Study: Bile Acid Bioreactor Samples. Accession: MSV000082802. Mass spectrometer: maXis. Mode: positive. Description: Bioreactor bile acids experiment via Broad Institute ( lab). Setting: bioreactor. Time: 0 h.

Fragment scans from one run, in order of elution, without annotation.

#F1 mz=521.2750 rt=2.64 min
86.097 [798]
102.053 [491]
129.104 [1296]
133.060 [513]
199.103 [709]
201.122 [2303]
217.119 [10000]
218.121 [1691]
226.117 [484]
226.158 [395]
227.103 [385]
229.118 [1947]
230.117 [762]
231.117 [417]
242.187 [502]
244.092 [1488]
244.126 [1243]
245.114 [3550]
246.116 [847]
249.165 [395]
259.092 [495]
270.186 [370]
314.170 [1464]
358.161 [456]
359.123 [442]
443.210 [894]
444.220 [598]
490.288 [598]

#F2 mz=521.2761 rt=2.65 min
102.055 [820]
129.103 [1580]
130.052 [441]
133.060 [670]
171.116 [425]
198.084 [519]
199.108 [838]
201.124 [2537]
213.088 [612]
217.119 [10000]
218.120 [1011]
227.096 [526]
229.118 [2427]
230.120 [449]
231.102 [609]
242.186 [784]
244.098 [872]
244.129 [1765]
245.112 [4331]
246.117 [587]
259.094 [554]
314.171 [463]
327.199 [473]
346.163 [489]
358.159 [449]
359.121 [397]
443.212 [832]
490.289 [487]

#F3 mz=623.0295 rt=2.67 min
287.949 [402]
289.945 [576]
291.940 [343]
311.950 [367]
331.952 [1044]
333.952 [478]
351.959 [720]
353.955 [512]
373.964 [388]
393.971 [2027]
413.976 [1061]
415.973 [1347]
455.988 [1683]
457.983 [546]
475.994 [1970]
477.990 [3707]
540.006 [8751]
541.005 [930]
558.016 [3239]
623.032 [10000]

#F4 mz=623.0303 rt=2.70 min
217.119 [402]
289.943 [640]
290.929 [439]
291.939 [507]
311.946 [399]
329.954 [397]
331.956 [931]
333.951 [375]
351.962 [800]
352.946 [380]
353.953 [552]
373.962 [433]
393.968 [2139]
395.965 [378]
413.979 [1362]
415.975 [1461]
455.988 [2095]
457.986 [671]
475.992 [1960]
477.990 [3372]
478.988 [787]
540.007 [8994]
541.008 [1430]
558.018 [3351]
559.021 [437]
623.032 [10000]

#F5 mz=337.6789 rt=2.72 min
84.045 [306]
101.072 [220]
107.049 [306]
110.070 [525]
115.087 [637]
130.050 [2695]
131.054 [251]
136.076 [2262]
137.077 [306]
143.118 [4822]
144.122 [335]
147.076 [4946]
148.078 [430]
169.099 [266]
171.114 [597]
197.127 [404]
198.126 [375]
226.120 [282]
227.103 [2272]
228.105 [223]
233.128 [3975]
234.131 [482]
244.129 [10000]
245.131 [1388]
261.125 [1616]
262.124 [313]
268.166 [321]

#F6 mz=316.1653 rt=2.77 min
84.046 [742]
84.079 [495]
112.087 [890]
115.088 [355]
120.082 [1732]
129.103 [1847]
130.049 [838]
139.087 [436]
141.103 [486]
157.107 [785]
183.125 [1261]
184.126 [355]
185.091 [353]
186.124 [450]
195.077 [1021]
200.151 [1987]
213.088 [2096]
222.128 [360]
227.112 [1514]
229.156 [430]
240.135 [846]
241.132 [571]
244.127 [464]
255.110 [875]
258.157 [464]
272.136 [10000]
273.136 [1311]
304.166 [850]

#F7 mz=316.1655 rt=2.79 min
84.044 [405]
84.080 [416]
112.087 [1249]
120.080 [927]
129.102 [1848]
130.049 [612]
139.086 [445]
153.048 [494]
157.108 [443]
183.124 [1456]
185.090 [635]
195.075 [920]
200.151 [2382]
212.102 [347]
213.088 [2229]
222.124 [1021]
227.114 [1022]
229.155 [770]
240.133 [1414]
241.133 [411]
255.109 [1584]
258.162 [564]
272.135 [10000]
273.141 [900]
298.148 [335]
304.169 [462]
309.192 [564]
310.192 [321]

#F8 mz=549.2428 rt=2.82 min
101.071 [512]
147.077 [818]
183.148 [977]
211.145 [1508]
213.085 [448]
229.154 [5938]
230.159 [675]
241.083 [995]
243.110 [299]
244.094 [533]
244.130 [10000]
258.109 [665]
310.214 [493]
316.185 [336]
341.142 [288]
343.201 [305]
354.142 [411]
355.125 [381]
369.136 [975]
372.151 [397]
373.137 [309]
386.165 [312]
440.250 [392]
463.248 [337]
483.181 [334]
484.170 [399]
501.195 [454]
547.253 [535]

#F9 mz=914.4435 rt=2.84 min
84.080 [427]
195.113 [388]
217.114 [786]
226.115 [433]
227.116 [405]
229.119 [656]
230.118 [461]
262.104 [656]
327.165 [393]
330.198 [593]
344.182 [997]
355.169 [1117]
356.159 [393]
456.204 [866]
468.244 [444]
569.283 [507]
585.248 [1572]
605.304 [416]
670.350 [878]
671.345 [547]
698.338 [5884]
699.338 [2700]
700.354 [479]
766.280 [410]
795.394 [467]
884.422 [467]
912.434 [393]
914.450 [10000]

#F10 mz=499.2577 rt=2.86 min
110.072 [1293]
130.053 [373]
181.098 [583]
183.149 [334]
186.127 [356]
195.112 [655]
199.075 [329]
199.110 [1035]
209.143 [324]
213.125 [620]
217.083 [650]
217.120 [8975]
218.124 [1270]
227.106 [492]
243.130 [314]
244.126 [398]
266.127 [919]
296.161 [1443]
314.171 [10000]
315.177 [1346]
316.180 [591]
328.685 [358]
346.151 [2379]
363.178 [1472]
446.219 [1245]
474.207 [6128]
475.214 [1233]
476.221 [437]

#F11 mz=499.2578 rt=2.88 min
110.070 [606]
155.085 [371]
191.081 [864]
195.110 [490]
199.108 [1293]
217.118 [8335]
218.120 [781]
227.099 [282]
229.154 [306]
244.123 [276]
266.127 [1120]
272.137 [293]
296.161 [1584]
297.158 [305]
314.171 [10000]
315.176 [1821]
316.184 [489]
328.676 [528]
342.679 [328]
346.151 [2734]
363.179 [2141]
364.180 [500]
446.214 [1383]
447.222 [509]
456.201 [279]
474.211 [9199]
475.210 [1726]
476.262 [490]

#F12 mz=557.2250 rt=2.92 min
120.083 [592]
129.102 [330]
136.076 [568]
173.129 [4126]
174.132 [702]
185.092 [357]
187.107 [333]
201.125 [2234]
213.124 [476]
215.138 [421]
217.116 [723]
230.112 [354]
244.128 [1050]
244.163 [488]
245.114 [10000]
246.116 [1328]
247.074 [574]
247.114 [351]
283.147 [821]
284.149 [421]
311.143 [555]
330.168 [510]
343.159 [369]
346.116 [333]
357.211 [381]
358.207 [452]
376.122 [824]
408.182 [385]

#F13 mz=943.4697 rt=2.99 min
214.112 [764]
230.114 [1581]
235.089 [544]
284.124 [2820]
285.125 [921]
369.210 [989]
397.208 [4988]
398.215 [947]
496.288 [732]
497.232 [1622]
582.313 [570]
593.301 [560]
610.326 [2323]
611.303 [1062]
625.318 [1685]
635.299 [649]
670.347 [487]
709.389 [1895]
710.389 [869]
730.293 [518]
730.361 [10000]
731.361 [4573]
732.367 [1696]
733.389 [570]
838.430 [1522]
839.448 [570]
876.427 [523]
943.471 [8354]

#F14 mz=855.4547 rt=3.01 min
186.126 [692]
214.120 [870]
215.133 [662]
217.115 [699]
229.154 [677]
230.112 [5132]
231.170 [1748]
244.125 [781]
284.125 [3787]
300.150 [804]
312.184 [804]
369.212 [1265]
380.197 [744]
397.203 [3772]
398.207 [1428]
496.267 [2396]
497.235 [1064]
610.322 [1608]
625.327 [1101]
626.345 [729]
642.349 [10000]
643.338 [2739]
644.012 [7090]
645.019 [767]
709.380 [1108]
710.383 [1071]
838.436 [1346]
855.465 [3333]

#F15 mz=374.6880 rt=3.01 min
84.080 [258]
101.107 [214]
102.055 [482]
104.052 [932]
120.079 [571]
122.059 [286]
129.103 [944]
130.086 [870]
140.071 [450]
147.113 [2712]
167.082 [7539]
168.066 [560]
168.081 [381]
185.092 [4939]
186.094 [533]
188.078 [241]
195.075 [240]
209.130 [262]
215.090 [333]
217.133 [3181]
218.136 [482]
226.154 [1615]
227.140 [283]
233.094 [1674]
244.166 [10000]
245.128 [1138]
245.169 [1161]
246.131 [226]

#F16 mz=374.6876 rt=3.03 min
84.043 [281]
84.080 [422]
102.054 [521]
104.053 [527]
120.080 [234]
122.060 [405]
129.104 [1064]
130.085 [630]
140.069 [529]
147.112 [2546]
167.082 [6401]
168.084 [435]
185.092 [4580]
186.094 [583]
195.074 [253]
209.132 [282]
215.086 [444]
217.133 [3118]
218.134 [455]
226.156 [1202]
227.139 [221]
233.094 [1188]
234.098 [290]
244.165 [10000]
245.129 [1226]
245.168 [1022]
246.174 [222]
340.128 [301]

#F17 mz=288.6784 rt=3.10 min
83.059 [552]
93.048 [388]
95.060 [656]
110.071 [10000]
111.074 [829]
116.070 [3042]
117.073 [414]
127.093 [354]
128.107 [401]
130.083 [358]
135.091 [298]
140.118 [311]
142.121 [276]
146.056 [289]
157.056 [306]
166.061 [574]
178.132 [5020]
179.141 [565]
181.107 [410]
182.117 [281]
183.156 [453]
186.051 [285]
192.085 [324]
197.123 [306]
223.156 [7949]
224.157 [1191]
234.120 [471]
251.150 [2681]

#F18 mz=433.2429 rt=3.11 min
104.052 [687]
110.071 [822]
115.053 [620]
120.080 [1210]
127.085 [2009]
129.102 [687]
130.049 [635]
130.083 [657]
143.118 [926]
167.085 [1359]
170.055 [754]
173.128 [709]
174.069 [747]
176.029 [657]
187.098 [709]
218.137 [605]
226.125 [1262]
227.105 [672]
229.158 [1763]
230.159 [620]
247.067 [598]
257.184 [620]
263.140 [10000]
264.144 [1912]
271.132 [657]
278.114 [762]
286.168 [679]
307.130 [784]

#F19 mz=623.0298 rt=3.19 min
217.119 [459]
229.154 [614]
230.113 [527]
244.129 [718]
245.936 [344]
289.943 [559]
290.926 [374]
311.944 [360]
331.951 [950]
333.950 [354]
341.182 [728]
342.183 [443]
351.961 [690]
393.969 [1473]
413.975 [1569]
415.972 [1158]
455.989 [1716]
457.983 [529]
475.994 [1574]
477.989 [2961]
478.985 [617]
540.006 [8388]
541.007 [1000]
558.016 [2853]
559.024 [363]
623.031 [10000]

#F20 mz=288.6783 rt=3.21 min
86.096 [486]
93.044 [310]
95.061 [331]
110.071 [10000]
111.073 [608]
116.070 [2695]
138.066 [289]
155.093 [219]
178.134 [4399]
179.137 [507]
181.107 [253]
183.150 [204]
206.129 [557]
223.155 [5103]
224.159 [729]
234.120 [207]
251.151 [2075]
252.153 [316]

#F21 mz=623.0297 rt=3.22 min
229.154 [604]
230.112 [624]
289.943 [590]
331.954 [526]
351.959 [650]
393.970 [1397]
413.974 [582]
415.974 [977]
455.989 [1223]
457.982 [387]
475.993 [1027]
477.990 [2815]
478.990 [358]
540.005 [7211]
541.009 [897]
558.017 [2144]
623.031 [10000]

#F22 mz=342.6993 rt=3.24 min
86.097 [977]
102.054 [346]
133.060 [718]
156.013 [330]
183.149 [713]
185.165 [929]
197.131 [767]
211.145 [456]
213.085 [2507]
214.091 [341]
215.139 [8154]
216.141 [1171]
230.115 [1641]
231.124 [524]
243.134 [10000]
244.138 [2231]
340.193 [247]

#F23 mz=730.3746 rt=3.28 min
147.080 [716]
155.084 [774]
169.095 [624]
171.112 [1214]
184.075 [713]
217.130 [2688]
226.117 [1071]
230.118 [1112]
242.154 [720]
244.128 [621]
245.115 [10000]
246.120 [1061]
256.130 [771]
284.123 [2422]
316.152 [1477]
358.219 [699]
369.216 [662]
375.237 [808]
397.206 [1163]
458.273 [795]
472.235 [655]
486.270 [2620]
487.279 [733]
489.236 [1797]
490.244 [645]
514.286 [3877]
515.294 [1627]
730.378 [624]

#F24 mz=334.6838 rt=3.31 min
86.096 [2216]
125.071 [1265]
132.103 [406]
138.090 [507]
141.102 [2197]
142.085 [420]
150.055 [608]
156.102 [3809]
166.087 [619]
167.082 [4619]
168.089 [479]
183.114 [630]
183.148 [1313]
184.107 [3823]
195.076 [2773]
201.124 [10000]
202.126 [1111]
212.102 [4861]
213.086 [553]
213.106 [558]
228.100 [413]
229.156 [5107]
230.156 [806]
239.140 [1244]
263.138 [621]
264.134 [660]
284.161 [453]
309.147 [1403]

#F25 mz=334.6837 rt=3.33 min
86.096 [1719]
125.071 [1560]
139.088 [685]
141.102 [2329]
150.057 [424]
156.101 [3884]
167.081 [4087]
168.082 [425]
183.111 [413]
183.150 [901]
184.107 [2847]
185.110 [545]
195.077 [1691]
196.078 [369]
201.124 [10000]
202.125 [1127]
212.102 [6025]
213.089 [554]
213.108 [1002]
229.120 [557]
229.155 [4478]
230.117 [316]
230.155 [870]
239.139 [1399]
264.132 [317]
267.134 [529]
309.144 [1300]
310.148 [544]

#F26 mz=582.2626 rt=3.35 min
116.071 [504]
169.132 [763]
186.126 [834]
197.129 [2805]
198.138 [600]
213.089 [1569]
215.138 [2683]
216.145 [565]
217.081 [1821]
217.136 [632]
229.150 [1246]
230.114 [10000]
231.112 [1580]
244.125 [646]
245.122 [419]
246.125 [483]
272.162 [1118]
286.147 [398]
288.116 [643]
289.132 [476]
310.106 [415]
310.215 [987]
350.169 [451]
367.238 [1743]
385.248 [1693]
397.201 [635]
534.216 [696]
535.221 [721]

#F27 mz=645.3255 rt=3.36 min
104.053 [4290]
110.071 [3091]
120.079 [6562]
183.150 [2438]
195.112 [3757]
199.110 [1906]
201.105 [2537]
217.134 [3630]
226.117 [6499]
229.099 [2438]
230.114 [4480]
235.119 [4084]
256.146 [3743]
266.125 [6309]
278.153 [5103]
284.141 [2566]
296.159 [2285]
314.133 [2285]
323.170 [5420]
331.160 [9058]
332.165 [2042]
340.133 [3638]
363.179 [3174]
395.230 [4526]
428.215 [10000]
429.219 [2323]
447.226 [3044]
628.290 [2954]

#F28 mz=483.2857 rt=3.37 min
84.044 [232]
98.060 [213]
101.069 [305]
120.082 [221]
126.055 [395]
169.130 [257]
183.149 [1065]
195.121 [228]
197.126 [246]
199.107 [210]
201.128 [303]
211.145 [965]
212.102 [228]
212.149 [362]
215.139 [10000]
216.144 [779]
229.155 [488]
230.112 [580]
268.172 [249]
308.198 [1272]
312.190 [506]
314.129 [238]
316.186 [606]
391.245 [270]
409.249 [335]
417.736 [216]
422.249 [222]
426.269 [256]

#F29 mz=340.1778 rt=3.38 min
84.959 [3896]
110.070 [5908]
117.019 [3896]
126.133 [6167]
128.096 [4675]
134.070 [5586]
152.079 [4871]
156.079 [4351]
167.123 [3896]
177.100 [4285]
180.091 [4026]
182.083 [4285]
185.102 [4026]
195.110 [10000]
197.082 [5132]
198.104 [4546]
206.024 [3896]
207.096 [4934]
208.061 [3767]
209.098 [7080]
212.101 [6235]
213.106 [4155]
237.137 [5259]
239.112 [4871]
295.113 [4026]
301.166 [3767]
308.170 [3960]
337.673 [4805]

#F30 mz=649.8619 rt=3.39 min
89.058 [884]
133.085 [10000]
175.099 [671]
177.112 [9126]
195.114 [872]
221.137 [3333]
226.118 [953]
229.158 [683]
230.114 [8491]
231.119 [845]
244.129 [1459]
265.163 [1119]
266.127 [1453]
283.174 [845]
309.193 [794]
323.171 [2058]
327.195 [1469]
331.161 [2581]
353.218 [1047]
397.242 [656]
410.200 [614]
428.216 [8052]
429.218 [2013]
440.248 [677]
441.269 [674]
616.820 [611]
635.385 [8828]
636.385 [1805]

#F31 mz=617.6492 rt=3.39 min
104.051 [932]
120.081 [1621]
147.076 [609]
183.148 [1323]
185.129 [839]
186.123 [1085]
211.142 [903]
212.144 [799]
217.132 [799]
227.104 [674]
229.155 [2437]
230.113 [3252]
244.129 [6118]
245.129 [1383]
246.137 [621]
263.143 [609]
266.121 [968]
278.150 [964]
293.162 [2102]
296.162 [787]
326.211 [1271]
341.181 [10000]
342.185 [1013]
360.190 [996]
395.234 [1033]
503.289 [549]
526.271 [544]
540.008 [540]

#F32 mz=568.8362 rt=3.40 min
129.103 [370]
133.061 [277]
213.087 [787]
226.119 [585]
230.114 [10000]
231.116 [1133]
329.182 [279]
339.203 [511]
468.245 [994]
469.248 [225]

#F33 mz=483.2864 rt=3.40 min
86.095 [409]
126.054 [420]
155.085 [217]
169.134 [389]
183.151 [1145]
184.154 [255]
211.144 [1254]
212.103 [320]
215.140 [10000]
216.141 [1234]
230.114 [250]
298.179 [244]
308.199 [673]
312.191 [250]
316.183 [477]
391.233 [657]
409.243 [659]
410.244 [219]
421.283 [241]
440.270 [214]

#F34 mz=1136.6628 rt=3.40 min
231.120 [404]
244.126 [911]
286.179 [350]
341.173 [495]
343.183 [464]
441.258 [489]
558.328 [434]
686.406 [392]
735.398 [410]
793.337 [374]
884.477 [519]
897.261 [398]
907.542 [796]
908.541 [404]
1134.438 [350]
1134.535 [416]
1136.665 [10000]

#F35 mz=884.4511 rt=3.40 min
183.150 [913]
217.133 [572]
229.100 [908]
229.152 [1116]
230.115 [3652]
240.137 [765]
244.125 [682]
288.192 [682]
314.173 [1194]
326.212 [500]
342.185 [754]
353.216 [600]
428.216 [622]
472.242 [638]
483.262 [572]
500.269 [495]
516.292 [2854]
517.284 [544]
521.264 [561]
581.305 [671]
597.269 [2052]
598.265 [566]
635.349 [671]
710.364 [2151]
711.357 [803]
712.362 [693]
836.411 [473]
884.451 [10000]

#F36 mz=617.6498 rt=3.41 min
120.080 [1466]
157.131 [1501]
183.145 [640]
185.128 [616]
186.126 [518]
211.143 [1892]
212.100 [648]
213.125 [490]
215.143 [522]
217.134 [715]
229.154 [1948]
230.114 [4097]
244.129 [5229]
245.123 [703]
278.148 [731]
293.158 [1431]
296.160 [1051]
316.189 [1237]
326.207 [2355]
331.159 [829]
341.184 [10000]
342.186 [1390]
363.176 [644]
395.227 [1011]
526.270 [557]
540.014 [644]
600.357 [715]
615.329 [541]

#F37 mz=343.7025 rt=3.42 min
112.086 [3367]
115.086 [437]
120.080 [1007]
127.084 [1085]
140.082 [560]
152.083 [412]
154.099 [1052]
155.084 [1763]
156.079 [651]
157.110 [1979]
169.108 [3882]
170.110 [655]
172.111 [445]
183.149 [548]
186.134 [2778]
187.142 [387]
197.104 [3752]
198.106 [439]
214.130 [10000]
215.132 [1388]
217.134 [1178]
229.156 [4187]
230.157 [908]
249.136 [389]
274.153 [801]
294.162 [531]
310.198 [972]
311.183 [2554]

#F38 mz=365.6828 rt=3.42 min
84.043 [220]
84.080 [695]
101.107 [327]
104.052 [399]
120.080 [607]
122.059 [464]
129.101 [1505]
130.086 [980]
139.086 [220]
147.112 [2362]
148.117 [389]
167.082 [10000]
168.083 [1104]
195.075 [439]
209.127 [433]
215.084 [479]
217.134 [4343]
218.138 [610]
226.155 [1235]
227.138 [434]
244.166 [9746]
245.129 [1461]
245.168 [1494]
257.095 [274]

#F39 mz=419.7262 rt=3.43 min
86.097 [556]
120.083 [380]
127.087 [395]
133.060 [1243]
155.081 [4221]
156.082 [386]
183.149 [5063]
184.152 [435]
211.147 [795]
213.087 [3479]
214.089 [348]
217.134 [3103]
218.140 [422]
224.141 [601]
230.114 [10000]
231.114 [938]
240.172 [1320]
245.129 [2150]
252.134 [2815]
253.138 [429]
257.127 [400]
268.165 [632]
285.194 [424]
337.222 [5024]
338.224 [674]
365.218 [1519]
371.210 [393]
399.202 [1737]

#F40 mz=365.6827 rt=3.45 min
84.083 [285]
101.108 [374]
104.052 [506]
120.081 [784]
121.083 [238]
122.060 [398]
129.101 [983]
130.086 [852]
139.086 [251]
147.112 [2983]
167.081 [8892]
168.084 [744]
195.075 [491]
209.129 [287]
215.085 [755]
217.133 [3806]
218.137 [778]
221.103 [351]
226.156 [1876]
227.150 [316]
229.156 [399]
238.130 [232]
243.083 [281]
244.166 [10000]
245.128 [1220]
245.169 [1019]
246.125 [211]

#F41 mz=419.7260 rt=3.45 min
110.069 [376]
120.079 [477]
133.063 [1157]
138.127 [818]
155.083 [3049]
156.080 [802]
183.150 [3550]
184.151 [732]
213.088 [3340]
217.134 [3391]
218.141 [456]
224.137 [446]
230.114 [10000]
231.116 [1237]
232.121 [589]
240.174 [1300]
245.130 [2333]
246.129 [624]
252.135 [2361]
268.165 [535]
337.222 [3733]
338.224 [893]
342.175 [369]
365.217 [1339]
366.226 [393]
371.209 [470]
399.203 [1945]
400.206 [540]

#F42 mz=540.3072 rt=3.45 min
86.095 [404]
141.101 [316]
155.117 [660]
169.134 [274]
183.111 [643]
183.148 [259]
199.110 [472]
200.140 [7007]
201.141 [906]
211.146 [308]
215.139 [10000]
216.143 [1292]
228.135 [1364]
230.113 [231]
244.129 [388]
308.196 [760]
316.188 [723]
325.185 [225]
391.234 [484]
409.243 [450]
410.251 [289]
426.266 [329]
537.309 [806]
538.308 [311]

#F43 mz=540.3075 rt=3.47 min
86.096 [532]
141.104 [351]
155.118 [615]
169.134 [213]
183.112 [754]
183.153 [212]
195.113 [296]
199.107 [414]
200.139 [7939]
201.143 [718]
211.145 [237]
215.139 [10000]
216.142 [1487]
228.134 [2039]
230.114 [341]
308.198 [1014]
309.201 [254]
316.185 [783]
325.184 [208]
391.230 [398]
409.243 [705]
519.288 [301]
537.303 [701]
538.302 [276]

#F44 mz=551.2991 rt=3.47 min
141.103 [683]
147.078 [229]
155.116 [563]
183.113 [447]
183.150 [387]
186.124 [499]
200.139 [5522]
201.140 [1309]
202.137 [255]
213.125 [251]
214.116 [253]
215.137 [1372]
222.128 [302]
228.135 [1873]
229.121 [443]
229.153 [1860]
230.159 [261]
244.128 [308]
308.200 [351]
325.187 [511]
326.207 [10000]
327.211 [1190]
377.193 [244]
389.180 [212]
389.210 [231]
397.212 [218]
437.739 [970]
438.232 [285]

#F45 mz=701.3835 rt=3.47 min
114.093 [601]
167.119 [423]
183.148 [798]
185.130 [1298]
186.124 [577]
187.106 [393]
195.114 [1395]
211.144 [500]
213.124 [3765]
214.128 [813]
217.134 [1095]
218.142 [383]
225.121 [445]
226.119 [552]
229.155 [742]
230.113 [414]
244.132 [469]
245.113 [10000]
246.115 [1405]
259.088 [951]
310.176 [1853]
354.168 [616]
428.215 [632]
456.276 [463]
489.235 [1871]
490.237 [472]
560.269 [383]
701.391 [2891]

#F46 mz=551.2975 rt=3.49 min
86.093 [554]
120.077 [237]
141.102 [380]
155.115 [927]
183.113 [464]
183.147 [358]
186.121 [519]
200.139 [5684]
201.122 [1030]
211.138 [269]
215.139 [1440]
222.125 [310]
227.098 [249]
228.134 [1881]
229.152 [1959]
230.159 [637]
244.128 [690]
244.163 [232]
284.125 [441]
308.192 [355]
325.188 [287]
326.207 [10000]
327.211 [1300]
397.205 [406]
437.734 [1829]
438.241 [295]
438.746 [242]
537.303 [320]

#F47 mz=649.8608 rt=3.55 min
110.068 [1027]
120.076 [1545]
195.112 [2629]
203.101 [898]
212.137 [1335]
213.088 [955]
226.114 [1497]
229.156 [9595]
230.114 [9399]
231.118 [1545]
234.108 [1076]
244.129 [4668]
245.130 [1481]
263.145 [1246]
266.125 [1246]
267.125 [898]
273.147 [947]
323.175 [4182]
326.207 [2144]
331.158 [2386]
341.180 [1521]
363.175 [1157]
395.225 [1116]
425.190 [1432]
428.216 [10000]
429.223 [4143]
617.338 [898]
628.300 [1198]

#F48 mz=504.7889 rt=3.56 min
101.070 [292]
133.061 [674]
136.076 [239]
169.134 [344]
197.127 [771]
198.126 [388]
213.087 [1804]
215.139 [709]
216.143 [253]
226.119 [1483]
229.155 [281]
230.113 [10000]
231.116 [704]
242.150 [237]
243.133 [291]
272.165 [200]
325.183 [531]
326.195 [224]
339.204 [890]
410.281 [208]
438.270 [594]
439.276 [200]
468.246 [1484]
469.252 [319]

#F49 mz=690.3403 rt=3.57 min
120.068 [2040]
186.124 [2107]
195.112 [1399]
212.141 [2423]
215.138 [2979]
217.113 [1235]
226.121 [1149]
227.175 [1265]
229.157 [1954]
230.123 [2040]
234.108 [1935]
244.127 [10000]
269.110 [1542]
279.129 [1322]
323.174 [3535]
326.203 [2433]
331.160 [2328]
341.179 [1686]
409.279 [1198]
411.189 [1235]
428.214 [9102]
429.215 [1907]
439.291 [1887]
440.255 [4407]
475.259 [1092]
476.248 [1265]
573.315 [1274]
687.377 [2595]

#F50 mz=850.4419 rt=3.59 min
132.083 [901]
156.080 [810]
201.140 [2290]
213.123 [887]
229.129 [1718]
230.113 [7158]
244.127 [1033]
245.126 [936]
257.130 [3638]
258.133 [1537]
326.214 [915]
349.222 [1131]
377.221 [1613]
383.220 [873]
393.176 [1592]
394.160 [1473]
411.201 [2228]
412.203 [852]
428.210 [810]
440.253 [1131]
508.259 [950]
524.280 [936]
593.346 [1389]
606.328 [831]
621.335 [5825]
622.339 [1627]
718.289 [810]
850.443 [10000]

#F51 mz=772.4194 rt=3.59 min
86.098 [516]
116.068 [708]
169.101 [1021]
185.166 [1081]
186.123 [670]
213.157 [724]
214.119 [587]
217.131 [3359]
226.122 [505]
229.155 [999]
244.130 [1086]
245.113 [10000]
246.120 [2239]
316.162 [944]
341.182 [785]
344.183 [708]
379.193 [845]
380.201 [867]
381.249 [511]
382.256 [587]
392.188 [609]
489.230 [4924]
490.243 [752]
500.320 [576]
526.252 [653]
528.311 [598]
560.273 [1114]
772.426 [1586]
